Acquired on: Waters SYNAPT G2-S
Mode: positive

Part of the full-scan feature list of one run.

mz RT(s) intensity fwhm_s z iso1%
184.097 70 5.1e3 20 - -
136.087 70 4.6e3 19 1 11
112.087 70 3.9e3 20 - -
125.071 70 3.5e3 17 - -
301.065 70 3.1e3 5 - -
167.092 71 2.5e4 12 1 9
235.119 71 1.8e4 17 - -
139.098 71 5.1e3 13 - -
308.146 71 4.0e3 16 - -
246.133 71 2.7e3 29 1 17
278.136 72 5.1e3 15 1 22
122.071 72 3.4e3 13 - -
292.151 72 3.2e3 15 1 27
212.124 72 3.1e3 14 - -
256.114 72 3.0e3 14 - -
194.190 73 2.5e3 5 - -
288.084 78 3.3e3 12 1 31
236.122 78 2.8e3 17 - -
409.182 78 2.6e3 16 - -
319.126 79 4.7e3 13 1 18
289.115 79 2.7e3 14 1 23
282.119 79 2.5e3 20 - -
355.099 79 2.4e3 14 1 20
305.086 79 2.4e3 8 - -
310.071 80 3.1e4 13 - -
326.045 80 1.3e4 14 - -
239.034 80 9.0e3 12 1 13
131.049 80 6.2e3 29 - -
252.120 80 4.3e3 14 - -
264.120 80 3.5e3 20 - -
150.077 80 3.3e3 15 - -
228.063 80 3.0e3 16 - -
297.144 80 2.6e3 26 1 16
230.092 81 3.0e3 7 - -
248.101 81 2.7e3 6 - -
143.030 83 3.7e3 14 - -
187.123 83 2.8e3 5 - -
177.102 83 2.8e3 8 - -
130.086 84 5.8e3 13 - -
197.128 85 9.2e3 9 1 15
327.048 85 3.3e3 13 - -
242.084 85 2.5e3 16 - -
161.107 86 2.4e4 4 1 11
127.039 86 3.1e3 19 - -
311.073 87 1.4e4 12 1 17
288.089 87 3.9e3 15 1 21
155.081 87 2.9e3 15 - -
374.253 88 7.2e3 18 1 22
188.074 88 3.4e3 19 1 11
121.065 88 3.3e3 4 - -
246.079 88 2.5e3 14 - -
151.061 89 4.9e3 17 - -
257.113 89 2.7e3 9 - -
136.062 90 1.7e4 8 1 9
268.104 90 1.2e4 7 1 13
150.055 90 1.1e4 6 - -
139.050 91 2.0e4 14 1 6
144.081 91 8.4e3 4 1 9
184.064 104 5.2e3 19 - -
114.066 105 8.2e4 18 1 4
142.086 109 6.2e3 22 1 10
137.046 110 3.5e3 16 1 11
112.050 111 9.7e3 8 1 4
258.108 111 5.3e3 5 1 12
190.050 112 2.0e4 13 1 12
144.044 112 7.2e3 15 1 10
130.065 112 6.8e3 30 - -
118.065 112 4.9e3 19 1 13
172.039 112 4.1e3 15 1 16
162.055 112 3.2e3 12 1 17
372.237 112 2.7e3 12 1 22
131.049 112 2.7e3 8 - -
103.054 112 2.5e3 7 - -
166.072 113 9.9e4 9 1 7
149.046 113 6.8e3 9 1 5
124.050 113 2.8e3 9 - -
185.071 113 2.7e3 16 - -
310.071 115 6.9e3 8 1 15
310.162 115 3.1e3 7 1 19
374.252 115 2.4e3 32 1 24
366.154 116 9.3e3 30 - -
126.066 116 5.5e3 15 - -
326.044 116 4.0e3 8 1 12
316.211 116 3.5e3 14 1 22
226.082 116 3.2e3 10 1 15
288.089 116 3.2e3 10 1 13
180.087 116 2.9e3 13 1 17
275.109 117 3.9e3 9 1 13
174.149 117 3.5e3 13 1 22
115.086 118 4.1e3 7 - -
183.112 121 5.7e3 7 1 9
179.081 121 2.8e3 14 - -
227.102 121 2.7e3 13 1 15
128.107 123 2.3e3 4 - -
130.122 124 2.4e4 5 1 7
112.112 124 6.4e3 5 1 7
166.086 125 3.1e3 5 - -
317.094 126 4.4e3 15 - -
159.051 127 5.2e3 16 - -
297.144 127 3.1e3 20 1 23
